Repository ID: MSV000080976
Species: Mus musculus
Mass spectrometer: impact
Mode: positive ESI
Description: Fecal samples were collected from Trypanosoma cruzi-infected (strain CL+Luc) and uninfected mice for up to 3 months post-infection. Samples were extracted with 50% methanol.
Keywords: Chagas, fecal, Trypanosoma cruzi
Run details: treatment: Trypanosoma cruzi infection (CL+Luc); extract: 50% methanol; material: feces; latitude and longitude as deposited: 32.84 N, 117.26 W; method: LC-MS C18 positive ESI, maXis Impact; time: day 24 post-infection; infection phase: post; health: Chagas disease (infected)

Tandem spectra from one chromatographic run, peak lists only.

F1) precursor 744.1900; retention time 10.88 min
large, >30%: 739.4874, 737.5015, 679.4637, 621.4203, 563.3794, 505.3357, 468.3025, 447.2950, 175.1378, 117.0962

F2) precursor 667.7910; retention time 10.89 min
medium, 5-30%: 621.4198, 563.3773, 505.3356, 467.3102, 447.2946, 438.2907, 409.2705, 389.2526, 117.0957 | large, >30%: 667.7913

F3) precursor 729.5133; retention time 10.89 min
large, >30%: 726.4889, 695.4562, 679.4607, 563.3769, 505.3368, 475.3084, 447.2942, 446.2888, 175.1375, 117.0961

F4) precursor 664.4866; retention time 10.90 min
large, >30%: 621.4189, 563.3768, 505.3357, 496.3324, 467.3106, 447.2944, 438.2905, 409.2693, 389.2533, 117.0959

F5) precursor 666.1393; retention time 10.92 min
large, >30%: 621.4191, 563.3780, 505.3357, 496.3316, 467.3104, 447.2942, 438.2907, 409.2691, 389.2527, 117.0958

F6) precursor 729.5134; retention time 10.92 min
large, >30%: 695.4550, 679.4604, 621.4208, 563.3776, 505.3360, 504.3295, 447.2944, 446.2889, 175.1371, 117.0959

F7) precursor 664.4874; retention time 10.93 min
large, >30%: 621.4193, 563.3774, 505.3359, 496.3312, 467.3112, 447.2947, 438.2901, 409.2694, 389.2533, 380.2479

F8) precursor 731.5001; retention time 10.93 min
medium, 5-30%: 679.4604, 563.3766, 504.3287, 475.3086, 447.2940, 446.2867, 438.2912, 417.2666, 117.0960 | large, >30%: 731.4998

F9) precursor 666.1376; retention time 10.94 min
large, >30%: 621.4172, 563.3767, 505.3347, 496.3303, 467.3099, 447.2931, 438.2887, 409.2678, 389.2519, 117.0958

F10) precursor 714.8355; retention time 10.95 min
large, >30%: 709.4703, 651.4279, 453.2958, 447.2929, 438.2885, 424.2746, 419.2632, 389.2538, 175.1369, 117.0954

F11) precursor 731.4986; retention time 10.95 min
medium, 5-30%: 679.4598, 621.4156, 563.3757, 505.3350, 504.3275, 475.3074, 447.2926, 446.2873, 417.2652 | large, >30%: 731.4980

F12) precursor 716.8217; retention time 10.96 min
medium, 5-30%: 709.4709, 505.3336, 482.3149, 453.2938, 447.2931, 438.2898, 424.2732, 419.2626, 117.0960 | large, >30%: 716.8229

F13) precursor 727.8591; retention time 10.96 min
large, >30%: 679.4588, 621.4164, 563.3751, 505.3329, 475.3073, 447.2910, 446.2859, 438.2876, 389.2520, 117.0955

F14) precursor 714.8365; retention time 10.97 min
large, >30%: 679.4592, 621.4180, 563.3775, 505.3345, 453.2941, 447.2934, 438.2892, 424.2740, 175.1365, 117.0954

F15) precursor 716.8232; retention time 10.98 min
medium, 5-30%: 709.4707, 679.4585, 482.3149, 467.3099, 453.2945, 447.2929, 438.2892, 424.2736, 395.2527 | large, >30%: 716.8231

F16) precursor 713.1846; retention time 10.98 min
large, >30%: 709.4712, 505.3342, 482.3150, 467.3109, 453.2952, 447.2933, 424.2748, 419.2613, 389.2509, 117.0955

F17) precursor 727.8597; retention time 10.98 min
large, >30%: 679.4591, 563.3765, 505.3344, 504.3294, 475.3066, 447.2925, 446.2857, 417.2664, 389.2510, 117.0957

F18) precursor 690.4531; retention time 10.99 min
medium, 5-30%: 688.2153, 687.8029, 687.4722, 687.1380, 686.8006, 668.7942, 668.4600 | large, >30%: 668.1234, 667.7904, 667.4572

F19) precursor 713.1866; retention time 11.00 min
large, >30%: 709.4722, 679.4626, 563.3786, 505.3374, 482.3185, 453.2966, 447.2953, 438.2908, 424.2762, 117.0961

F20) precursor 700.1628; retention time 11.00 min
large, >30%: 697.4803, 697.1417, 696.8114, 682.4654, 682.1324, 505.3350, 460.3032, 447.2957, 175.1376, 117.0958

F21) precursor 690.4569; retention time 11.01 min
medium, 5-30%: 688.2230, 687.8054, 668.7940 | large, >30%: 687.4754, 687.1398, 686.8051, 668.4613, 668.1276, 667.7936, 667.4582

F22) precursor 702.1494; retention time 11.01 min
medium, 5-30%: 682.4669, 682.1343, 621.4208, 496.3321, 460.3038, 447.2943, 438.2889, 389.2540, 117.0964 | large, >30%: 702.1512

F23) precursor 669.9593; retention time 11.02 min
large, >30%: 668.1273, 667.7929, 667.4583

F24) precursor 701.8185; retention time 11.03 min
small, <5%: 409.2718, 117.0967 | medium, 5-30%: 679.4639, 489.3255, 467.3159, 460.3057, 447.2953, 438.2939, 389.2542 | large, >30%: 701.8180

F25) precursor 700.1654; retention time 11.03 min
large, >30%: 679.4673, 621.4230, 563.3798, 491.3224, 460.3046, 447.2953, 433.2823, 389.2540, 175.1382, 117.0957

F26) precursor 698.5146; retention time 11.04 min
large, >30%: 679.4651, 505.3393, 489.3257, 460.3053, 447.2951, 431.2836, 409.2719, 389.2536, 175.1379, 117.0963

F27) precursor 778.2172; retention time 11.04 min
large, >30%: 775.1950, 774.8576, 737.5043, 679.4644, 505.3391, 490.3167, 233.1799, 175.1380, 157.1277, 117.0972

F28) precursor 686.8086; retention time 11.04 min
medium, 5-30%: 679.4642, 668.4636, 668.1298, 621.4235, 563.3787, 447.2977, 409.2723 | large, >30%: 686.8068, 667.7941, 667.4606

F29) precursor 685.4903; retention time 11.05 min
medium, 5-30%: 683.1382, 679.4615, 668.1306, 667.7943, 667.4606, 563.3806, 447.2980 | large, >30%: 682.8058, 682.4689, 682.1357

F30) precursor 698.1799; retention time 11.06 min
large, >30%: 679.4632, 563.3801, 505.3390, 489.3269, 460.3063, 447.2967, 438.2926, 433.2813, 431.2837, 117.0964

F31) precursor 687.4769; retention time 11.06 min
medium, 5-30%: 679.4635, 668.1300, 505.3392, 467.3123, 447.2962, 438.2922, 409.2720 | large, >30%: 687.4769, 667.7958, 667.4598

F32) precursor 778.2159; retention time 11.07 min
large, >30%: 737.5042, 679.4611, 621.4227, 519.3348, 447.2945, 233.1785, 175.1389, 157.1275, 117.0970, 115.0817

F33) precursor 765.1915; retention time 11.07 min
small, <5%: 737.5071, 716.4904, 497.3248, 496.3336, 468.3039, 447.2961, 175.1369, 157.1273, 117.0966 | large, >30%: 765.1915

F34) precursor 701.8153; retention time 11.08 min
small, <5%: 679.4608, 505.3359, 489.3232, 460.3043, 447.2956, 438.2911, 431.2815, 409.2700, 402.2627 | large, >30%: 701.8153

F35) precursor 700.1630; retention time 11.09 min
large, >30%: 679.4615, 665.4437, 621.4193, 505.3350, 491.3205, 447.2945, 433.2803, 431.2819, 389.2534, 117.0957

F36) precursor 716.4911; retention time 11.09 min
small, <5%: 709.4736, 679.4607, 505.3352, 482.3164, 453.2966, 447.2951, 438.2908, 424.2753, 117.0960 | large, >30%: 716.4909

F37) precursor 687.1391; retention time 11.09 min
medium, 5-30%: 679.4608, 621.4196, 563.3802, 505.3372, 467.3118, 447.2948, 438.2906, 409.2705, 389.2530 | large, >30%: 687.1398

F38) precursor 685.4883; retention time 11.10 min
large, >30%: 682.4663, 679.4601, 621.4189, 563.3785, 505.3355, 467.3118, 447.2955, 438.2902, 409.2707, 389.2532

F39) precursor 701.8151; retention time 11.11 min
small, <5%: 679.4632, 621.4197, 505.3362, 489.3222, 460.3040, 447.2947, 433.2800, 431.2833, 409.2704 | large, >30%: 701.8154

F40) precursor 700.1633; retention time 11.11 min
large, >30%: 679.4618, 665.4454, 621.4196, 563.3776, 505.3369, 491.3212, 447.2959, 431.2819, 389.2538, 117.0962

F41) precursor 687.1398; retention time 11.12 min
medium, 5-30%: 679.4620, 621.4194, 505.3361, 496.3323, 467.3115, 447.2950, 438.2906, 409.2704, 389.2526 | large, >30%: 687.1399

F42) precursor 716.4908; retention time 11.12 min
small, <5%: 679.4581, 621.4199, 563.3792, 482.3169, 447.2932, 438.2882, 424.2742, 409.2705 | medium, 5-30%: 117.0962 | large, >30%: 716.4910

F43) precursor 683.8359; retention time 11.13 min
large, >30%: 679.4610, 621.4190, 563.3773, 505.3366, 496.3322, 467.3118, 447.2953, 438.2907, 409.2701, 389.2541

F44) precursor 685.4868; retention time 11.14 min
large, >30%: 679.4614, 621.4196, 563.3781, 505.3359, 467.3111, 447.2955, 438.2907, 409.2696, 389.2544, 117.0960

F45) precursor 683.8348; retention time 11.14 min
large, >30%: 679.4624, 621.4197, 563.3780, 505.3367, 496.3321, 467.3113, 447.2943, 438.2910, 409.2694, 389.2535

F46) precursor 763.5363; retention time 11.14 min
large, >30%: 737.5046, 679.4613, 563.3749, 526.3464, 497.3273, 468.3012, 447.2943, 439.2803, 175.1374, 117.0957

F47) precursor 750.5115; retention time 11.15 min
small, <5%: 737.5013, 504.3292, 475.3098, 467.3119, 447.2946, 446.2875, 438.2914, 409.2696, 117.0962 | large, >30%: 750.5135

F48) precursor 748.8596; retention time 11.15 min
large, >30%: 737.5037, 679.4599, 621.4189, 533.3497, 504.3290, 447.2947, 446.2882, 438.2907, 175.1369, 117.0962

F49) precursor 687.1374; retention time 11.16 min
medium, 5-30%: 679.4597, 621.4182, 563.3760, 505.3345, 496.3311, 467.3095, 447.2934, 438.2899, 409.2679 | large, >30%: 687.1373

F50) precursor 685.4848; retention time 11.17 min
large, >30%: 679.4598, 621.4180, 563.3761, 505.3346, 467.3103, 447.2938, 438.2892, 409.2682, 389.2520, 117.0958

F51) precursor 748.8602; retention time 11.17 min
large, >30%: 737.5028, 679.4589, 563.3737, 505.3340, 475.3078, 447.2942, 446.2869, 175.1367, 157.1267, 117.0955

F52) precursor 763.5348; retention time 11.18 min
large, >30%: 737.4994, 679.4579, 621.4183, 555.3644, 526.3445, 505.3350, 447.2928, 410.2583, 175.1363, 117.0953

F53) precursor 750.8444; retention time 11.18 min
medium, 5-30%: 679.4572, 505.3322, 504.3279, 475.3080, 447.2927, 446.2860, 438.2893, 417.2660, 117.0957 | large, >30%: 750.8459

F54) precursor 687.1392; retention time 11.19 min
medium, 5-30%: 679.4615, 621.4197, 563.3777, 505.3362, 467.3115, 447.2948, 438.2908, 409.2694, 389.2529 | large, >30%: 687.1398

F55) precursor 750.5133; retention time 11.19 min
small, <5%: 737.5037, 505.3362, 475.3083, 467.3098, 447.2945, 446.2888, 438.2892, 409.2703, 117.0964 | large, >30%: 750.5139

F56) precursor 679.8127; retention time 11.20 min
large, >30%: 621.4190, 563.3786, 505.3364, 467.3108, 447.2961, 438.2909, 409.2704, 389.2534, 175.1372, 117.0960

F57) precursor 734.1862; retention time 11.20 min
large, >30%: 709.4728, 687.4722, 687.1402, 686.8021, 679.4622, 505.3360, 447.2943, 438.2921, 409.2696, 117.0954

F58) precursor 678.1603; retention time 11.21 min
large, >30%: 674.9518, 674.7011, 505.3367, 496.3332, 467.3121, 447.2939, 438.2917, 409.2709, 389.2541, 117.0966

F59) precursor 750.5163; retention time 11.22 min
small, <5%: 737.5061, 679.4629, 563.3794, 533.3542, 447.2939, 446.2883, 438.2930 | medium, 5-30%: 475.3105, 117.0963 | large, >30%: 750.5162

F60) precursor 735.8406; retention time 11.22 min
small, <5%: 482.3194, 467.3111, 453.2974, 447.2958, 438.2927, 419.2656, 409.2715, 117.0967 | medium, 5-30%: 424.2760 | large, >30%: 735.8409

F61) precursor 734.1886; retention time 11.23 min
large, >30%: 709.4738, 687.1415, 686.8072, 505.3381, 482.3206, 447.2964, 438.2908, 424.2759, 175.1377, 117.0964

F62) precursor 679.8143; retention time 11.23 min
large, >30%: 621.4218, 563.3795, 505.3370, 467.3139, 447.2950, 438.2931, 409.2723, 389.2544, 175.1378, 117.0965

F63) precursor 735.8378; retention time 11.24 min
small, <5%: 511.3387, 482.3175, 467.3118, 447.2949, 438.2914, 424.2754, 409.2699, 117.0959 | medium, 5-30%: 453.2971 | large, >30%: 735.8391

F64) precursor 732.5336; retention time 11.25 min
large, >30%: 679.4625, 511.3396, 482.3174, 467.3120, 453.2964, 447.2963, 438.2914, 424.2748, 175.1371, 117.0960

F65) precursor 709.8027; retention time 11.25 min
medium, 5-30%: 707.4756, 707.1549, 706.8203, 706.1512, 688.1430 | large, >30%: 706.4865, 687.8094, 687.4752, 687.1406, 686.8062

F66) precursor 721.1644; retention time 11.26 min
medium, 5-30%: 702.1510, 701.8149, 701.4839, 505.3362, 467.3115, 447.2943, 409.2710, 402.2633, 117.0952 | large, >30%: 721.1637

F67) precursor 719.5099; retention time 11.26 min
large, >30%: 716.8282, 716.4921, 716.1583, 701.8153, 701.4810, 679.4597, 467.3116, 447.2945, 175.1369, 117.0966

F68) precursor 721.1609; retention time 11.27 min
medium, 5-30%: 489.3228, 467.3118, 460.3008, 447.2937, 438.2895, 431.2810, 409.2698, 402.2610, 117.0960 | large, >30%: 721.1621

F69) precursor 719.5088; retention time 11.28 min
large, >30%: 716.8236, 716.4896, 679.4585, 563.3766, 489.3242, 447.2945, 438.2902, 431.2809, 175.1378, 117.0961

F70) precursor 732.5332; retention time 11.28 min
large, >30%: 679.4592, 511.3379, 482.3167, 467.3117, 453.2958, 447.2939, 438.2898, 409.2684, 175.1368, 117.0961

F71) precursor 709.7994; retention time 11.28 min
medium, 5-30%: 707.4849, 688.1439 | large, >30%: 707.1559, 706.8191, 706.4866, 706.1514, 687.8074, 687.4733, 687.1378, 686.8041

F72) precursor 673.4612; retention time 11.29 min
large, >30%: 621.4153, 563.3782, 505.3281, 447.2915, 233.1765, 175.1366, 157.1260, 117.0956, 108.0907, 99.0846

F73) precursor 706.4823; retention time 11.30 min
medium, 5-30%: 687.8050, 679.4581, 621.4164, 467.3084, 447.2914, 438.2863 | large, >30%: 706.4832, 687.4715, 687.1367, 686.8020

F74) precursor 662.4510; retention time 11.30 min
large, >30%: 660.1860, 659.9353, 505.3238, 504.3326, 483.3065, 475.3053, 439.2852, 425.2697, 117.0952, 99.0870

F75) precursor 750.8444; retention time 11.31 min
medium, 5-30%: 679.4575, 621.4157, 533.3482, 504.3277, 475.3084, 447.2947, 446.2849, 409.2677, 389.2530 | large, >30%: 750.8447

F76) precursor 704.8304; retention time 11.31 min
medium, 5-30%: 687.4734, 505.3329, 447.2928, 438.2870 | large, >30%: 702.4804, 702.1462, 701.8118, 701.4765, 687.1371, 686.8002

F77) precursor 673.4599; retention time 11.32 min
large, >30%: 670.4420, 621.4127, 563.3845, 505.3336, 447.2921, 389.2530, 233.1769, 175.1364, 117.0955, 87.0486

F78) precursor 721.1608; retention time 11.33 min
small, <5%: 679.4575, 489.3226, 467.3105, 460.3014, 447.2938, 438.2893, 431.2803, 409.2677, 117.0959 | large, >30%: 721.1606

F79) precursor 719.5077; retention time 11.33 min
large, >30%: 679.4579, 505.3334, 489.3221, 467.3110, 460.3012, 447.2939, 438.2885, 433.2783, 431.2809, 117.0956

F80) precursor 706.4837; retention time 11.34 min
medium, 5-30%: 687.4687, 687.1362, 686.8037, 679.4579, 467.3106, 447.2928, 438.2888, 409.2680, 389.2507 | large, >30%: 706.4841

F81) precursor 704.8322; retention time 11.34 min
large, >30%: 702.1465, 701.8121, 701.4777, 687.1345, 686.8026, 679.4587, 467.3099, 447.2933, 438.2876, 409.2692

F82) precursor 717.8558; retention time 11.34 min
large, >30%: 679.4581, 489.3213, 467.3100, 460.3028, 447.2946, 438.2893, 431.2801, 409.2684, 389.2507, 117.0953

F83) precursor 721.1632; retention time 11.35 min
small, <5%: 489.3239, 467.3123, 460.3043, 447.2941, 438.2918, 431.2816, 409.2702, 402.2632, 117.0962 | large, >30%: 721.1635

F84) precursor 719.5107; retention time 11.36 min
large, >30%: 679.4619, 563.3788, 489.3246, 467.3118, 460.3045, 447.2968, 433.2792, 431.2826, 175.1367, 117.0959

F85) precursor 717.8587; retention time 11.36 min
large, >30%: 679.4631, 489.3239, 467.3104, 460.3036, 447.2954, 438.2918, 431.2820, 402.2624, 389.2536, 117.0962

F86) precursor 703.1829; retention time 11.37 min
large, >30%: 679.4634, 621.4208, 563.3798, 505.3356, 496.3319, 467.3127, 447.2960, 438.2916, 409.2700, 389.2519

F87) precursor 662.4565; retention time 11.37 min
large, >30%: 621.4037, 554.3751, 504.3287, 496.3350, 489.3240, 447.2879, 409.2646, 175.1373, 144.0817, 117.0960

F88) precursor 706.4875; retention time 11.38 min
medium, 5-30%: 679.4610, 563.3790, 505.3356, 496.3320, 467.3111, 447.2960, 438.2917, 409.2698, 389.2544 | large, >30%: 706.4878

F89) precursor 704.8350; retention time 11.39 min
large, >30%: 679.4619, 621.4203, 563.3771, 505.3358, 496.3329, 467.3138, 447.2956, 438.2915, 409.2700, 389.2538

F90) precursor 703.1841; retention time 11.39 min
large, >30%: 679.4621, 621.4200, 563.3787, 505.3366, 496.3327, 467.3122, 447.2956, 438.2918, 409.2716, 389.2531

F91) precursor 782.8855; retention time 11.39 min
large, >30%: 737.5055, 679.4660, 621.4232, 526.3423, 497.3209, 468.2981, 439.2829, 175.1365, 157.1269, 117.0955

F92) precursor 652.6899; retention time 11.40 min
small, <5%: 613.4134, 489.3231, 475.3071, 439.2841, 431.2791, 175.1360, 133.0916, 117.0961 | medium, 5-30%: 467.3100 | large, >30%: 652.6890

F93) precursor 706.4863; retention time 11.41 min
medium, 5-30%: 679.4615, 621.4189, 505.3360, 496.3316, 467.3111, 447.2953, 438.2906, 409.2697, 389.2528 | large, >30%: 706.4868

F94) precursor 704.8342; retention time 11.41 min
large, >30%: 679.4599, 621.4188, 563.3764, 505.3368, 496.3313, 467.3109, 447.2945, 438.2902, 409.2693, 389.2525

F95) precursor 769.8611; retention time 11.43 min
small, <5%: 721.1599, 720.8320, 505.3356, 504.3293, 475.3083, 467.3119, 447.2929, 175.1369, 117.0957 | large, >30%: 769.8607

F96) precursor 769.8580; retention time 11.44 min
small, <5%: 737.5009, 721.1616, 504.3268, 475.3055, 467.3084, 447.2912, 446.2864, 417.2650, 117.0952 | large, >30%: 769.8585

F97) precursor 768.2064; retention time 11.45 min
large, >30%: 737.5018, 721.1592, 504.3267, 475.3035, 467.3097, 447.2923, 446.2869, 175.1362, 157.1268, 117.0956

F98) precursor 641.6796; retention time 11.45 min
small, <5%: 548.3571, 511.3447, 489.3225, 482.3162, 467.3116, 460.3011, 453.2933, 373.2433, 99.0862 | large, >30%: 641.6789

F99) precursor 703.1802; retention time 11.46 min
large, >30%: 679.4585, 621.4172, 563.3755, 505.3349, 496.3295, 467.3094, 447.2928, 438.2897, 409.2685, 389.2513

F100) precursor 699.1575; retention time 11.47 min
large, >30%: 679.4592, 621.4166, 563.3755, 505.3354, 467.3103, 447.2941, 438.2887, 409.2691, 389.2517, 117.0956
